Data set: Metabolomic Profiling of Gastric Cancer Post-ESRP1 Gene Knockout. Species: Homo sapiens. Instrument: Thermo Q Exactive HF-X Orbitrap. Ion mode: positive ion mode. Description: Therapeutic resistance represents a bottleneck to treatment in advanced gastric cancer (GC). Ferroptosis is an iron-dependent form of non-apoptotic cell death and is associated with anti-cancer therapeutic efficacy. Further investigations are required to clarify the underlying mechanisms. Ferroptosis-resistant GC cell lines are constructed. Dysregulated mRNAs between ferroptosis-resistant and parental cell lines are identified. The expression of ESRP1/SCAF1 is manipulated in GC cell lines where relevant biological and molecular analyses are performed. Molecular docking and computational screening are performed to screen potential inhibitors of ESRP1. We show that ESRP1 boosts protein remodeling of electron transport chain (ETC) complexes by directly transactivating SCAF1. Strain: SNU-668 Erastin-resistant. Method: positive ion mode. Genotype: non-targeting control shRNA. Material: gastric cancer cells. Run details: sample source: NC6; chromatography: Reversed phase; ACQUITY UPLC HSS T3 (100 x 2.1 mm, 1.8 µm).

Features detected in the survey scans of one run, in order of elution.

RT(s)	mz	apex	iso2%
342	117.9905	2.4e6	-
342	249.1547	1.1e6	-
342	197.0786	7.7e5	-
342	213.9600	7.2e5	-
342	266.9865	7.1e5	-
342	160.0372	5.6e6	-
342	74.0340	3.0e6	-
342	95.5459	2.8e6	-
342	223.9885	2.4e6	-
342	150.1123	1.4e6	-
342	179.1125	9.8e5	-
342	204.1260	8.8e5	-
342	291.0071	7.8e5	-
342	284.0459	1.1e7	-
342	129.0396	5.1e6	-
342	169.0456	4.9e6	-
342	112.0064	4.5e6	-
342	143.0719	4.1e6	-
342	94.5439	2.7e6	-
342	159.0864	2.4e6	-
342	94.0422	1.4e6	-
342	99.0294	1.2e6	-
342	97.0012	9.9e5	-
342	141.0562	9.8e5	-
342	160.5506	8.7e5	-
342	179.0681	8.1e5	-
342	377.1926	7.6e5	-
342	248.9518	7.4e5	-
343	265.0150	6.7e6	-
343	303.0767	4.5e6	-
343	160.0816	4.4e6	-
343	111.0097	3.9e6	-
343	168.0503	2.8e6	-
343	256.9834	2.7e6	-
343	83.0150	2.4e6	-
343	267.0124	2.0e6	-
343	187.0813	1.5e6	-
343	101.0451	1.3e6	-
343	94.0654	1.1e6	-
343	162.0792	9.1e5	-
343	171.0431	8.7e5	-
343	240.9951	8.4e5	-
343	112.5661	7.4e5	-
343	104.0626	2.1e6	-
343	277.0156	1.2e6	-
343	79.0421	1.0e6	-
343	221.1593	7.7e5	-
344	218.1206	8.7e5	-
345	243.1512	1.7e6	-
345	415.2530	9.9e5	-
345	603.3625	7.1e5	-
345	177.1120	2.4e6	-
345	133.0859	1.5e6	-
345	547.3310	1.2e6	-
345	199.1251	9.8e5	-
345	594.3598	8.9e5	-
345	459.2787	8.9e5	-
346	265.1641	2.1e6	-
346	592.3596	1.2e6	-
346	582.3541	1.0e6	-
346	441.2683	8.4e5	-
346	221.1380	2.0e6	-
346	635.3847	1.5e6	-
346	309.1901	1.4e6	-
346	560.3388	7.5e5	-
347	345.2375	3.2e6	-
347	591.3569	1.6e6	-
347	151.0423	8.8e5	-
347	642.3938	7.9e5	-
348	167.9935	1.5e6	-
348	609.3682	1.0e6	-
348	218.9833	8.2e5	-
348	604.3653	1.1e6	-
348	94.0489	1.1e6	-
348	679.4121	1.0e6	-
348	142.0533	9.9e5	-
348	623.3754	8.4e5	-
349	331.2042	8.9e6	-
349	274.0171	6.7e6	-
349	92.5415	1.0e6	-
349	74.0327	4.3e6	-
349	293.0480	2.4e6	-
349	255.9873	1.2e6	-
349	620.8711	7.4e5	-
350	202.0646	1.5e6	-
350	231.1250	1.0e6	-
350	139.1116	8.1e5	-
350	286.0431	3.1e6	-
350	453.3425	1.4e6	-
351	170.1173	4.8e6	-
351	340.2586	4.7e6	-
351	161.0960	1.7e6	-
351	174.1487	1.5e6	-
351	301.0360	1.0e6	-
351	685.4159	9.2e5	-
351	138.0273	5.6e6	-
351	238.1409	4.5e6	-
351	232.1211	1.3e6	-
351	278.0118	1.0e6	-
351	160.5944	9.1e5	-
351	294.0491	7.4e5	-
352	230.1234	8.0e6	-
352	202.1285	7.7e6	-
352	140.0555	7.0e6	-
352	164.0667	5.8e6	-
352	192.0615	4.1e6	-
352	168.0252	3.7e6	-
352	213.0900	2.1e6	-
352	239.1487	1.5e6	-
352	204.1261	1.3e6	-
352	658.3994	9.5e5	-
352	217.1156	9.4e5	-
352	291.0073	9.0e5	-
352	170.1064	8.2e5	-
352	157.0583	3.6e6	-
352	227.1750	3.5e6	-
352	263.9884	3.1e6	-
352	191.0945	2.5e6	-
352	200.1129	2.2e6	-
352	244.9576	2.2e6	-
352	228.0826	1.4e6	-
352	179.0537	9.2e5	-
353	203.0609	4.5e6	-
353	210.1278	1.9e6	-
353	227.1249	1.5e6	-
353	264.9895	1.1e6	-
353	266.9867	8.4e5	-
353	248.9520	7.7e5	-
353	271.9766	7.2e5	-
353	201.0637	9.8e6	-
353	141.0063	9.3e6	-
353	83.0392	5.1e6	-
353	144.0686	4.4e6	-
353	162.0344	2.9e6	-
353	74.0340	2.7e6	-
353	187.0562	2.2e6	-
353	221.1595	1.0e6	-
353	152.0321	9.9e5	-
353	113.0762	8.9e5	-
353	140.0249	8.8e5	-
353	158.0660	7.8e5	-
353	179.1127	7.1e5	-
354	283.0193	1.5e6	-
354	267.9829	1.2e6	-
354	474.3526	1.1e6	-
354	179.0682	7.6e5	-
354	83.0380	9.5e6	-
354	103.0507	3.4e6	-
354	184.0300	3.2e6	-
354	198.0847	1.8e6	-
354	212.0936	1.6e6	-
354	203.1292	8.9e5	-
355	161.1020	2.9e6	-
355	104.0625	1.4e6	-
355	184.1181	1.4e6	-
355	181.1070	8.0e5	-
355	185.1146	7.8e5	-
355	269.2008	6.2e6	-
355	513.3621	3.9e6	-
355	455.3203	3.8e6	-
355	334.2942	3.3e6	-
355	184.0987	3.2e6	-
355	265.9856	3.0e6	-
355	551.3181	2.4e6	-
355	268.1929	2.1e6	-
355	268.1696	1.6e6	-
355	228.2319	1.0e6	-
355	161.0379	9.1e5	-
356	185.0953	2.3e6	-
356	222.0918	2.2e6	-
356	246.9547	1.9e6	-
356	442.3364	1.4e6	-
356	106.0865	9.7e5	-
356	104.1153	7.5e5	-
356	202.0441	2.7e6	-
356	202.2163	2.6e6	-
356	171.1490	1.4e6	-
356	214.1798	1.4e6	-
356	357.2200	1.2e6	-
356	425.2235	1.1e6	-
356	89.0601	1.1e6	-
356	225.1448	8.9e5	-
357	182.0327	5.7e6	-
357	220.0945	4.4e6	-
357	236.0308	1.5e6	-
357	194.1554	1.2e6	-
357	209.0517	9.2e5	-
357	232.1362	3.7e6	-
357	144.1382	2.6e6	-
357	355.0952	2.4e6	-
357	181.0820	1.4e6	-
357	353.1157	1.0e6	-
358	226.1798	3.1e6	-
358	244.1904	2.3e6	-
358	375.6082	1.5e6	-
358	182.1539	1.1e6	-
358	198.1850	9.3e5	-
358	687.2141	1.2e7	13
358	588.4305	9.5e6	-
358	382.1534	1.8e6	-
358	359.2357	1.5e6	-
358	266.1724	1.3e6	-
358	571.4042	1.3e6	-
358	309.1262	1.2e6	-
358	113.1075	9.5e5	-
359	199.1802	4.8e6	-
359	241.1331	1.6e6	-
359	431.0939	9.1e5	-
359	151.0725	8.8e5	-
359	391.2813	8.7e5	-
359	141.1133	8.4e5	-
359	348.2375	8.1e5	-
359	346.1491	1.2e7	13
359	191.0700	7.2e6	-
359	327.1182	6.1e6	-
359	291.0706	6.0e6	-
359	467.1541	5.9e6	-
359	164.0629	5.7e6	-
359	593.3862	5.6e6	-
359	246.0971	5.1e6	-
359	227.0661	4.6e6	-
359	332.0971	4.5e6	-
359	351.1281	4.3e6	-
359	286.0917	3.6e6	-
359	147.5397	3.6e6	-
359	365.1800	3.6e6	-
359	167.0337	3.3e6	-
359	193.6543	3.3e6	-
359	190.0496	2.9e6	-
359	261.0517	2.4e6	-
359	136.0317	2.3e6	-
359	205.0857	2.1e6	-
359	304.1023	2.1e6	-
359	173.0677	1.7e6	-
359	156.0386	1.5e6	-
359	305.1228	1.4e6	-
359	398.2045	1.2e6	-
359	709.1900	1.1e6	-
359	127.1118	1.0e6	-
359	419.1028	8.7e5	-
360	267.0598	3.2e6	-
360	121.0285	3.1e6	-
360	417.2772	2.7e6	-
360	500.3783	1.5e6	-
360	363.0811	1.4e6	-
360	329.1922	1.4e6	-
360	444.4038	1.1e6	-
360	309.0812	1.1e6	-
360	148.0967	1.0e6	-
360	311.3132	8.0e5	-
360	228.1954	1.1e7	-
360	211.1802	3.4e6	-
360	250.1772	2.6e6	-
360	283.1508	2.2e6	-
360	311.1818	1.2e6	-
360	192.6465	9.2e5	-
360	107.0858	8.3e5	-
361	406.3517	4.3e6	-
361	359.2029	2.8e6	-
361	301.0743	1.2e6	-
361	646.4720	2.8e6	-
361	207.0985	2.3e6	-
361	256.1215	1.9e6	-
361	83.0495	1.8e6	-
361	242.2109	1.7e6	-
362	488.2631	1.1e7	-
362	91.0545	1.0e7	-
362	118.0652	1.0e7	-
362	398.1638	9.4e6	-
362	225.5912	6.5e6	-
362	445.1250	6.0e6	57
362	369.1686	5.2e6	-
362	93.0702	5.1e6	-
362	165.5627	5.0e6	-
362	246.1044	4.9e6	-
362	281.1012	4.8e6	-
362	234.5965	4.5e6	-
362	214.0834	3.7e6	-
362	790.3776	3.6e6	-
362	226.0925	3.5e6	-
362	103.0545	3.5e6	-
362	466.2211	3.3e6	-
362	255.6199	2.7e6	-
362	255.1098	2.6e6	-
362	119.0491	2.6e6	-
362	111.0442	2.4e6	-
362	488.2986	2.4e6	-
362	163.1115	2.3e6	-
362	147.0650	2.2e6	-
362	249.1118	1.9e6	-
362	651.4269	1.7e6	-
362	357.2669	1.5e6	-
362	505.1827	1.1e6	-
362	89.0713	1.0e6	-
362	241.1134	9.8e5	-
362	474.2839	4.4e6	-
362	84.0782	3.6e6	-
362	95.0495	2.9e6	-
362	214.1674	1.9e6	-
362	467.1199	1.6e6	-
362	135.1167	1.6e6	-
362	298.2218	1.2e6	-
362	237.1456	8.0e5	-
363	272.2577	6.4e6	-
363	415.3085	4.8e6	-
363	84.0961	2.6e6	-
363	215.1573	2.1e6	-
363	226.1222	1.4e6	-
363	350.2532	1.4e6	-
363	290.2684	7.2e6	-
363	327.1405	6.4e6	-
363	305.1585	4.1e6	-
363	270.3149	2.4e6	-
363	421.3164	1.7e6	-
363	558.4196	1.1e6	-
363	85.0288	1.0e6	-
364	463.3630	9.6e6	-
364	477.3427	8.6e6	-
364	85.1016	4.0e6	-
364	414.2141	2.6e6	-
364	201.0503	7.4e5	-
364	244.2630	8.3e6	-
364	83.0860	7.6e6	-
364	286.3097	2.1e6	-
364	332.3152	1.9e6	-
364	220.1311	1.4e6	-
364	327.0076	1.3e6	-
364	249.1845	1.3e6	-
364	148.0967	9.0e5	-
364	83.0608	5.5e6	-
364	286.2733	2.4e6	-
365	228.0990	1.6e6	-
365	269.1716	1.6e6	-
365	125.0962	1.0e6	-
365	260.1204	3.6e6	-
365	248.6123	3.5e6	-
365	166.0861	2.9e6	-
365	79.0758	2.7e6	-
365	531.2732	1.8e6	-
365	111.0442	1.7e6	-
365	167.1541	1.3e6	-
365	458.2526	1.3e6	-
365	505.1062	1.3e6	-
366	483.1853	1.2e7	15
366	502.3150	1.2e7	-
366	426.1952	8.6e6	-
366	846.4414	7.2e6	-
366	516.3290	7.1e6	-
366	295.1170	5.5e6	-
366	397.1999	5.3e6	-
366	851.3963	5.2e6	-
366	494.2520	4.9e6	-
366	473.1564	4.5e6	44
366	117.0700	4.0e6	-
366	115.0544	2.9e6	-
366	370.2944	2.8e6	-
366	500.1754	2.1e6	-
366	269.6356	1.8e6	-
366	145.1010	1.3e6	-
366	555.3164	1.3e6	-
366	112.0181	1.1e6	-
366	274.2645	1.1e6	-
366	129.1022	8.4e5	-
366	239.6070	5.3e6	-
366	104.0624	3.9e6	-
366	495.1522	3.6e6	-
366	182.0091	3.3e6	-
366	133.0647	2.9e6	-
366	867.3698	2.5e6	-
366	177.1272	2.2e6	-
366	263.1272	1.7e6	-
366	103.8009	1.2e6	-
366	303.0563	1.2e6	-
366	419.2772	8.9e5	-
367	390.3568	7.0e6	-
367	329.1924	1.4e6	-
367	89.5071	1.4e6	-
367	255.5819	1.1e6	-
367	414.3205	1.1e6	-
367	197.0369	2.1e6	-
367	311.1820	1.5e6	-
367	473.2632	1.4e6	-
367	174.9531	1.2e6	-
367	716.5571	8.9e5	-
368	110.0202	5.6e6	-
368	447.2913	3.5e6	-
368	495.2563	2.1e6	-
368	133.1011	9.4e5	-
368	103.1120	9.8e6	-
368	241.1728	9.4e6	-
368	258.2786	4.7e6	-
368	493.2594	3.9e6	-
368	395.3085	3.6e6	-
368	495.3459	2.5e6	-
368	170.0962	2.2e6	-
368	341.2770	1.9e6	-
368	314.3410	1.7e6	-
368	509.2334	1.2e6	-
368	479.3079	1.1e6	-
368	531.2177	9.2e5	-
